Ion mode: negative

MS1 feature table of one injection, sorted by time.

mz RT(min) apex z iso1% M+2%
275.187 5.44 2.0e6 - - -
231.033 5.44 1.8e6 - - -
203.128 5.44 1.4e6 - - -
628.299 5.44 1.3e6 - - -
545.262 5.44 1.2e6 - - -
798.404 5.44 9.2e5 1 43 -
697.323 5.44 8.6e5 - - -
621.325 5.45 4.7e6 1 34 -
534.293 5.45 4.1e6 1 30 -
617.229 5.45 2.0e6 1 35 -
285.146 5.45 1.7e6 - - -
582.293 5.45 1.3e6 - - -
783.405 5.45 8.4e5 - - -
279.124 5.46 2.4e6 - - -
315.156 5.46 1.1e6 - - -
550.325 5.46 1.1e6 - - -
371.182 5.47 3.7e6 1 18 -
384.239 5.47 1.0e6 - - -
714.346 5.47 9.8e5 - - -
428.265 5.48 3.3e6 1 28 -
434.276 5.48 3.1e6 1 29 -
159.102 5.48 2.6e6 - - -
349.177 5.48 2.0e6 - - -
457.292 5.48 1.7e6 - - -
456.235 5.48 1.5e6 - - -
317.197 5.48 1.3e6 - - -
562.323 5.48 9.6e5 - - -
292.119 5.48 8.9e5 - - -
301.072 5.48 8.4e5 - - -
283.166 5.48 4.5e6 1 15 -
194.082 5.48 3.7e6 - - -
214.108 5.48 2.1e6 - - -
545.299 5.48 1.8e6 - - -
215.038 5.48 1.1e6 - - -
412.209 5.48 1.1e6 - - -
510.294 5.48 1.1e6 - - -
488.204 5.48 9.1e5 - - -
442.219 5.48 8.8e5 - - -
368.219 5.48 8.4e5 - - -
271.061 5.49 6.8e6 1 18 -
419.230 5.49 1.7e6 - - -
275.150 5.49 1.6e6 - - -
568.299 5.49 1.5e6 - - -
405.167 5.49 1.1e6 - - -
344.207 5.49 1.1e6 - - -
802.344 5.49 8.6e5 - - -
725.373 5.49 8.3e5 - - -
398.254 5.50 3.1e6 1 24 -
317.151 5.50 3.0e6 - - -
448.292 5.50 2.7e6 - - -
681.347 5.50 2.2e6 - - -
459.226 5.50 2.1e6 - - -
259.119 5.50 2.0e6 - - -
271.166 5.50 1.5e6 - - -
329.067 5.50 1.5e6 - - -
554.262 5.50 1.2e6 - - -
269.140 5.50 1.1e6 - - -
676.335 5.50 9.5e5 - - -
173.081 5.50 8.4e5 - - -
726.383 5.51 3.9e6 1 43 -
230.140 5.51 3.5e6 - - -
665.352 5.51 2.8e6 1 51 16
236.096 5.51 2.1e6 - - -
432.297 5.51 2.0e6 1 29 -
341.197 5.51 1.8e6 - - -
500.225 5.51 1.5e6 - - -
989.532 5.51 1.4e6 1 46 -
467.287 5.51 1.1e6 - - -
309.146 5.51 1.1e6 - - -
259.155 5.51 1.0e6 - - -
299.234 5.51 1.0e6 - - -
173.060 5.51 8.5e5 - - -
483.236 5.52 4.6e6 1 22 -
163.039 5.52 3.9e6 - - -
374.254 5.52 3.3e6 1 18 -
300.182 5.52 2.5e6 - - -
253.018 5.52 1.7e6 - - -
649.392 5.52 1.6e6 - - -
275.114 5.52 1.6e6 - - -
334.166 5.52 1.3e6 - - -
565.322 5.52 1.2e6 - - -
299.056 5.52 1.2e6 - - -
377.172 5.52 1.2e6 - - -
356.182 5.52 1.1e6 - - -
285.182 5.52 1.1e6 - - -
358.223 5.52 1.0e6 - - -
370.198 5.52 9.7e5 - - -
244.098 5.52 9.1e5 - - -
201.113 5.52 6.2e6 - - -
491.286 5.52 5.8e6 1 28 -
418.283 5.52 4.9e6 1 26 -
313.177 5.52 3.3e6 - - -
402.287 5.52 2.6e6 1 24 -
375.276 5.52 2.1e6 - - -
269.046 5.52 1.9e6 - - -
377.291 5.52 1.2e6 - - -
488.285 5.52 1.1e6 - - -
363.157 5.52 9.4e5 - - -
193.098 5.52 9.4e5 - - -
295.166 5.52 9.2e5 - - -
